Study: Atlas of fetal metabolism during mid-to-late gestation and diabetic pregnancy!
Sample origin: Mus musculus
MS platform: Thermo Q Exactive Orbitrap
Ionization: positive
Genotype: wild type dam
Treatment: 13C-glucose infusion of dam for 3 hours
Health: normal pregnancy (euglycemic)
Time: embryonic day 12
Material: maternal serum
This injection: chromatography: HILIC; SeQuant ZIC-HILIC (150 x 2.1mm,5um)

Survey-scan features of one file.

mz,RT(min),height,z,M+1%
242.9622,17.42,1.4e4,-,-
257.1486,17.42,9.8e3,-,-
207.9376,17.42,6.8e3,-,-
394.8525,17.42,5.3e3,-,-
286.9514,17.42,5.2e3,-,-
288.0059,17.48,1.3e4,-,-
243.9799,17.48,1.2e4,-,-
198.9225,17.48,1.0e4,-,-
574.8030,17.48,8.4e3,-,-
328.8797,17.48,7.0e3,-,-
210.9364,17.48,6.6e3,-,-
358.8789,17.48,5.8e3,-,-
129.0657,17.48,5.3e3,-,-
480.8176,17.48,5.2e3,-,-
224.9119,17.54,4.6e4,-,-
282.8387,17.54,2.4e4,-,-
344.8389,17.54,1.2e4,-,-
322.8312,17.54,1.1e4,-,-
500.8680,17.54,1.1e4,-,-
240.8858,17.54,1.0e4,-,-
366.8208,17.54,9.9e3,-,-
414.8456,17.54,8.1e3,-,-
390.8282,17.54,7.9e3,-,-
374.8533,17.54,7.7e3,-,-
428.8210,17.54,7.4e3,-,-
596.7851,17.54,7.0e3,-,-
421.1720,17.54,6.8e3,-,-
430.8211,17.54,6.0e3,-,-
468.9204,17.54,5.7e3,-,-
496.7921,17.54,5.0e3,-,-
176.8750,17.60,4.7e4,-,-
216.8672,17.60,2.3e4,-,-
277.0940,17.60,1.8e4,-,-
156.9452,17.60,1.7e4,-,-
222.9166,17.60,1.6e4,-,-
178.8731,17.60,1.0e4,-,-
324.8567,17.60,9.6e3,-,-
260.8570,17.60,9.0e3,-,-
238.8905,17.60,8.0e3,-,-
118.1204,17.60,6.9e3,-,-
266.9064,17.60,6.8e3,-,-
171.1723,17.60,5.2e3,-,-
244.9244,17.60,4.9e3,-,-
112.0507,17.60,4.8e3,-,-
212.1787,17.66,2.1e4,-,-
284.8664,17.66,1.3e4,-,-
258.8837,17.66,9.5e3,-,-
234.8691,17.66,9.5e3,-,-
300.8404,17.66,8.2e3,-,-
200.9348,17.66,6.5e3,-,-
190.9693,17.66,4.2e3,-,-
202.9175,17.72,2.4e4,-,-
218.0420,17.72,2.1e4,1,21
242.9097,17.72,1.7e4,-,-
218.1026,17.72,1.5e4,-,-
137.9801,17.72,8.9e3,-,-
219.9290,17.72,8.0e3,-,-
153.9575,17.72,7.3e3,-,-
234.9223,17.72,6.3e3,-,-
276.9331,17.72,6.0e3,-,-
118.1002,17.72,5.9e3,-,-
196.9376,17.72,5.7e3,-,-
226.9038,17.72,5.1e3,-,-
351.1304,17.72,5.1e3,-,-
280.0770,17.72,4.3e3,-,-
209.0684,17.78,6.2e4,1,9
218.8953,17.78,2.8e4,-,-
142.0263,17.78,2.3e4,-,-
175.1186,17.78,2.0e4,-,-
178.9027,17.78,1.6e4,-,-
170.9700,17.78,1.4e4,-,-
186.9476,17.78,1.4e4,-,-
136.9460,17.78,1.2e4,-,-
210.9624,17.78,9.5e3,-,-
180.9038,17.78,8.9e3,-,-
252.9191,17.78,7.8e3,-,-
158.9217,17.78,7.7e3,-,-
259.1288,17.78,6.5e3,-,-
204.9154,17.78,5.3e3,-,-
120.9759,17.78,5.3e3,-,-
219.0263,17.84,7.1e3,-,-
240.0843,17.84,6.8e3,-,-
356.8884,17.84,6.0e3,-,-
312.8990,17.84,5.9e3,-,-
145.0968,17.84,5.6e3,-,-
212.1277,17.90,3.8e4,-,-
114.0551,17.90,6.3e3,-,-
289.9331,17.90,5.6e3,-,-
328.9090,17.90,5.1e3,-,-
228.1954,17.96,1.2e4,-,-
262.9374,17.96,8.4e3,-,-
438.8385,17.96,7.4e3,-,-
198.1486,17.96,5.2e3,-,-
362.0220,17.96,4.4e3,-,-
125.0960,17.96,4.2e3,-,-
143.0301,17.96,4.1e3,-,-
212.0593,18.02,3.4e4,-,-
268.8926,18.02,2.1e4,-,-
378.8728,18.02,9.3e3,-,-
306.9275,18.02,6.7e3,-,-
186.9115,18.02,5.9e3,-,-
180.1015,18.02,4.5e3,-,-
110.0602,18.02,3.9e3,-,-
226.9359,18.08,2.6e4,-,-
164.9297,18.08,1.9e4,-,-
406.8864,18.08,1.1e4,-,-
212.0779,18.08,6.5e3,-,-
191.1101,18.08,6.2e3,-,-
340.0401,18.08,5.6e3,-,-
358.9175,18.08,5.6e3,-,-
159.9954,18.08,5.0e3,-,-
422.8629,18.14,1.2e4,-,-
296.0505,18.14,8.5e3,-,-
157.0968,18.14,6.5e3,-,-
238.1792,18.14,6.0e3,-,-
100.0396,18.14,4.2e3,-,-
186.9437,18.20,5.5e4,1,12
202.9213,18.20,5.5e4,-,-
173.0806,18.20,7.3e3,-,-
264.9327,18.20,4.3e3,-,-
216.1592,18.20,4.1e3,-,-
120.9722,18.26,4.2e4,1,12
203.9553,18.26,3.2e4,-,-
218.9481,18.26,2.4e4,-,-
126.0525,18.26,1.5e4,-,-
400.8810,18.26,5.4e3,-,-
284.9193,18.26,4.7e3,-,-
142.9478,18.32,2.6e4,-,-
240.1701,18.32,4.1e3,-,-
212.1299,18.38,4.1e4,-,-
213.0941,18.38,2.1e4,-,-
203.0523,18.38,1.5e4,-,-
362.8967,18.38,1.3e4,-,-
208.0887,18.38,5.7e3,-,-
240.9182,18.38,5.1e3,-,-
165.0704,18.38,5.0e3,-,-
298.9210,18.38,4.8e3,-,-
462.8561,18.38,4.6e3,-,-
122.0964,18.38,4.2e3,-,-
228.9334,18.38,4.1e3,-,-
212.0624,18.44,4.4e4,-,-
296.9252,18.44,2.7e4,-,-
374.9021,18.44,2.5e4,-,-
359.9208,18.44,9.2e3,-,-
384.9042,18.44,8.7e3,-,-
220.9247,18.44,6.0e3,-,-
122.0270,18.44,5.6e3,-,-
458.8844,18.44,5.2e3,-,-
239.9317,18.44,4.6e3,-,-
198.0164,18.44,4.0e3,-,-
202.0682,18.50,3.8e4,1,20
219.9823,18.50,3.7e4,-,-
212.0144,18.50,3.5e4,-,-
340.9147,18.50,2.1e4,-,-
161.0958,18.50,4.2e3,-,-
275.9558,18.50,4.1e3,-,-
244.2261,18.50,3.9e3,-,-
141.1132,18.56,1.2e4,-,-
278.9272,18.56,5.8e3,-,-
215.0759,18.56,4.9e3,-,-
139.0751,18.56,4.7e3,-,-
155.1427,18.56,4.1e3,-,-
108.0809,18.56,3.9e3,-,-
225.1225,18.56,3.8e3,-,-
212.0528,18.62,1.4e4,-,-
147.0761,18.62,6.1e3,-,-
206.1021,18.62,4.4e3,-,-
340.0280,18.62,4.1e3,-,-
212.1269,18.67,3.8e4,-,-
128.0705,18.67,6.0e3,-,-
223.9537,18.67,5.2e3,-,-
171.1720,18.67,5.0e3,-,-
299.9555,18.67,4.3e3,-,-
198.1231,18.67,4.2e3,-,-
212.0736,18.74,1.0e4,-,-
122.9698,18.74,5.5e3,-,-
179.0101,18.74,4.8e3,-,-
419.8915,18.74,4.5e3,-,-
244.9327,18.74,3.7e3,-,-
198.9613,18.79,7.1e3,-,-
405.1982,18.79,5.8e3,-,-
536.8619,18.79,4.9e3,-,-
152.0702,18.79,4.7e3,-,-
99.0556,18.79,4.2e3,-,-
421.3206,18.79,3.7e3,-,-
143.0393,18.86,1.4e5,1,5
297.9592,18.86,3.2e4,-,-
215.0156,18.86,5.9e3,-,-
198.1120,18.86,5.4e3,-,-
195.9737,18.86,5.3e3,-,-
308.0900,18.86,3.9e3,-,-
258.9278,18.92,5.6e3,-,-
243.1370,18.97,4.1e3,-,-
89.0713,19.04,5.9e3,-,-
133.0970,19.04,4.8e3,-,-
200.1641,19.04,4.0e3,-,-
84.0448,19.04,3.8e3,-,-
338.8932,19.04,3.5e3,-,-
117.1387,19.09,5.0e3,-,-
189.1229,19.09,4.4e3,-,-
